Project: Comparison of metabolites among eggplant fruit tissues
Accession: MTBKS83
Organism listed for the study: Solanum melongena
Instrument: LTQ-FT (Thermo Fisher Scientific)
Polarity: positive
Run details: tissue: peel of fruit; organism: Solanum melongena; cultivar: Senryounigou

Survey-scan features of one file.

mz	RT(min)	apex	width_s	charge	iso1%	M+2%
378.045	10.72	9.0e2	85	-	-	-
304.638	10.72	7.2e2	198	-	-	-
551.330	10.72	5.2e2	208	-	-	-
551.373	10.72	4.5e2	33	-	-	-
1146.718	10.72	4.3e2	58	-	-	-
1120.698	10.72	3.8e2	27	-	-	-
540.958	10.72	3.1e2	21	-	-	-
235.177	10.77	8.1e2	111	-	-	-
1124.677	10.77	5.4e2	21	-	-	-
308.001	10.77	3.7e2	18	-	-	-
380.017	10.77	2.6e2	15	-	-	-
376.019	10.82	1.1e3	37	-	-	-
552.355	10.82	1.0e3	27	-	-	-
380.022	10.82	6.3e2	179	-	-	-
380.027	10.82	4.6e2	94	-	-	-
391.296	10.88	4.7e2	129	-	-	-
188.017	10.88	4.3e2	19	-	-	-
540.929	10.88	4.3e2	40	-	-	-
550.829	10.88	3.7e2	40	-	-	-
249.206	10.93	7.3e2	64	-	-	-
811.009	10.93	2.4e2	25	-	-	-
235.182	10.98	3.5e3	12	-	-	-
609.212	10.98	3.7e2	18	-	-	-
551.352	11.03	2.2e3	94	-	-	-
1119.695	11.03	1.1e3	97	-	-	-
377.041	11.03	8.8e2	125	-	-	-
381.036	11.03	8.2e2	98	-	-	-
405.207	11.03	5.8e2	21	-	-	-
1146.758	11.08	2.0e3	108	1	65	-
377.044	11.08	5.1e2	55	-	-	-
569.831	11.08	3.1e2	25	-	-	-
376.019	11.29	1.0e3	44	1	24	-
1124.684	11.29	6.7e2	27	-	-	-
607.263	11.29	2.8e2	22	-	-	-
810.741	11.29	2.5e2	22	-	-	-
1120.733	11.34	1.4e3	127	1	32	-
1148.762	11.34	5.6e2	106	-	-	-
1118.597	11.34	3.9e2	129	-	-	-
551.834	11.39	3.0e2	22	-	-	-
378.016	11.44	1.0e3	63	-	-	-
626.280	11.44	7.1e2	53	-	-	-
198.186	11.44	5.1e2	24	-	-	-
810.985	11.44	4.1e2	27	-	-	-
391.285	11.54	1.7e3	20	-	-	-
436.343	11.54	7.9e2	50	-	-	-
1119.598	11.54	5.4e2	20	-	-	-
1232.801	11.58	2.1e3	11	1	74	-
1101.784	11.58	2.0e3	118	-	-	-
522.380	11.58	1.3e3	17	-	-	-
608.274	11.58	7.3e2	56	-	-	-
1141.621	11.58	4.3e2	98	-	-	-
380.301	11.63	1.8e3	14	-	-	-
173.128	11.63	1.4e3	17	-	-	-
1102.617	11.63	1.2e3	107	-	-	-
1101.577	11.63	1.0e3	121	-	-	-
1103.669	11.63	6.1e2	28	-	-	-
378.045	11.68	1.0e3	192	-	-	-
1101.824	11.68	9.0e2	111	-	-	-
609.267	11.72	1.4e3	144	-	-	-
811.327	11.72	6.9e2	43	-	-	-
609.321	11.72	6.6e2	62	-	-	-
609.296	11.77	2.4e3	555	-	-	-
391.285	11.77	2.0e3	63	-	-	-
235.173	11.77	8.0e2	141	-	-	-
540.947	11.81	1.8e3	16	-	-	-
1104.711	11.81	1.0e3	92	-	-	-
810.395	11.81	8.8e2	22	2	113	-
1102.539	11.81	7.7e2	46	-	-	-
380.032	11.86	4.3e3	36	-	-	-
551.854	11.86	1.9e3	11	-	-	-
379.039	11.86	1.8e3	201	-	-	-
378.016	11.86	1.2e3	42	-	-	-
469.354	11.90	1.5e3	139	-	-	-
1102.578	11.90	7.5e2	42	-	-	-
391.291	11.90	6.3e2	79	-	-	-
551.365	11.90	4.0e2	28	-	-	-
173.128	12.00	2.3e3	11	-	-	-
376.019	12.00	9.9e2	42	-	-	-
378.029	12.00	8.0e2	78	-	-	-
1140.748	12.00	7.4e2	59	-	-	-
1494.564	12.04	1.6e3	45	-	-	-
528.370	12.04	1.4e3	14	-	-	-
391.274	12.04	6.0e2	81	-	-	-
540.612	12.14	2.0e3	43	-	-	-
551.854	12.18	1.7e3	115	-	-	-
811.331	12.23	5.1e2	29	-	-	-
470.357	12.23	4.4e2	17	-	-	-
1118.774	12.32	1.4e3	102	-	-	-
810.484	12.32	3.5e2	23	-	-	-
286.092	12.37	3.2e3	12	-	-	-
1146.758	12.37	1.6e3	99	1	67	-
249.206	12.37	8.7e2	23	-	-	-
612.209	12.37	8.0e2	20	-	-	-
541.282	12.42	1.3e3	35	-	-	-
506.250	12.42	1.0e3	35	-	-	-
405.197	12.47	8.5e2	23	-	-	-
436.342	12.47	6.0e2	26	-	-	-
308.001	12.47	5.6e2	18	-	-	-
1118.856	12.47	4.3e2	15	-	-	-
391.285	12.52	2.3e3	189	-	-	-
376.019	12.52	1.1e3	33	-	-	-
610.234	12.52	7.1e2	110	-	-	-
811.353	12.52	5.5e2	73	-	-	-
625.291	12.52	4.3e2	41	-	-	-
609.216	12.52	3.7e2	56	-	-	-
380.032	12.62	4.2e3	41	-	-	-
469.354	12.62	1.5e3	44	-	-	-
378.016	12.62	1.1e3	77	-	-	-
469.363	12.62	6.2e2	24	-	-	-
609.321	12.62	4.9e2	58	-	-	-
637.224	12.67	1.6e3	18	-	-	-
611.286	12.67	9.0e2	32	-	-	-
379.028	12.67	4.1e2	30	-	-	-
1118.601	12.67	3.8e2	47	-	-	-
236.184	12.72	9.0e2	44	-	-	-
611.288	12.72	7.2e2	75	-	-	-
405.203	12.72	6.0e2	101	-	-	-
1102.826	12.72	4.3e2	21	-	-	-
379.032	12.72	3.6e2	15	-	-	-
610.311	12.77	5.2e2	81	-	-	-
189.015	12.77	4.9e2	21	-	-	-
810.349	12.82	1.0e3	156	2	99	-
188.017	12.82	6.0e2	49	-	-	-
551.330	12.82	3.4e2	23	2	95	-
286.095	12.87	1.1e3	15	-	-	-
377.044	12.87	7.7e2	41	-	-	-
392.287	12.87	5.5e2	47	-	-	-
405.448	12.87	4.9e2	41	-	-	-
324.207	12.92	8.2e2	20	-	-	-
552.355	12.92	8.0e2	51	-	-	-
540.626	12.92	3.2e2	18	-	-	-
249.206	12.96	9.8e2	124	-	-	-
1123.704	13.01	8.0e2	29	1	62	-
266.227	13.01	3.7e2	44	-	-	-
489.271	13.06	4.2e3	12	-	-	-
376.019	13.06	1.3e3	45	-	-	-
249.201	13.06	4.4e2	23	-	-	-
811.444	13.11	8.1e2	64	-	-	-
166.086	13.11	7.1e2	51	-	-	-
1103.753	13.11	4.3e2	53	-	-	-
405.454	13.11	3.7e2	20	-	-	-
810.985	13.11	3.3e2	32	-	-	-
1118.813	13.16	1.0e3	145	-	-	-
812.423	13.16	6.0e2	29	-	-	-
324.207	13.16	4.9e2	23	-	-	-
551.865	13.16	4.3e2	23	-	-	-
811.395	13.16	4.3e2	20	-	-	-
253.150	13.16	3.9e2	23	-	-	-
286.092	13.21	3.3e3	9	-	-	-
605.234	13.21	1.6e3	26	-	-	-
1119.693	13.21	9.0e2	117	-	-	-
249.207	13.21	7.6e2	20	-	-	-
1119.779	13.26	8.4e2	67	-	-	-
610.214	13.26	5.8e2	26	-	-	-
198.185	13.26	5.2e2	29	-	-	-
1118.638	13.30	8.0e2	218	-	-	-
1101.867	13.30	5.8e2	43	-	-	-
381.036	13.35	9.6e2	126	-	-	-
773.215	13.35	9.4e2	14	-	-	-
811.331	13.35	3.7e2	22	-	-	-
253.154	13.40	3.0e3	34	-	-	-
568.139	13.40	1.3e3	34	-	-	-
469.354	13.40	1.3e3	82	-	-	-
810.898	13.40	8.6e2	40	-	-	-
609.335	13.40	3.9e2	31	-	-	-
251.139	13.44	2.2e3	22	-	-	-
253.157	13.49	2.2e3	10	-	-	-
324.207	13.49	7.8e2	67	-	-	-
266.232	13.49	7.7e2	48	-	-	-
380.042	13.53	5.5e2	110	-	-	-
1120.732	13.57	1.5e3	110	-	-	-
235.177	13.57	1.3e3	85	-	-	-
626.280	13.57	5.0e2	29	-	-	-
166.086	13.67	1.1e3	26	-	-	-
541.281	13.71	1.1e3	37	-	-	-
251.141	13.75	3.3e3	10	-	-	-
251.135	13.75	2.9e3	10	-	-	-
251.130	13.75	2.5e3	10	-	-	-
251.143	13.75	2.3e3	10	-	-	-
251.133	13.75	2.1e3	10	-	-	-
570.268	13.75	1.7e3	13	-	-	-
1142.659	13.75	8.3e2	61	-	-	-
380.012	13.75	4.0e2	40	-	-	-
377.041	13.79	9.2e2	72	-	-	-
1140.567	13.79	6.6e2	60	-	-	-
811.328	13.79	5.6e2	26	-	-	-
188.017	13.79	5.3e2	34	-	-	-
589.240	13.83	1.0e3	29	-	-	-
609.242	13.83	9.4e2	237	-	-	-
1124.681	13.83	7.9e2	83	-	-	-
389.159	13.88	2.1e3	13	-	-	-
1118.690	13.88	1.1e3	50	-	-	-
541.302	13.88	9.4e2	26	-	-	-
488.239	13.88	8.6e2	26	-	-	-
811.464	13.88	7.1e2	45	-	-	-
970.341	13.92	1.6e3	16	-	-	-
485.213	13.92	9.9e2	13	-	-	-
166.086	13.96	2.0e3	21	-	-	-
207.113	13.96	1.8e3	26	-	-	-
378.016	13.96	1.2e3	23	-	-	-
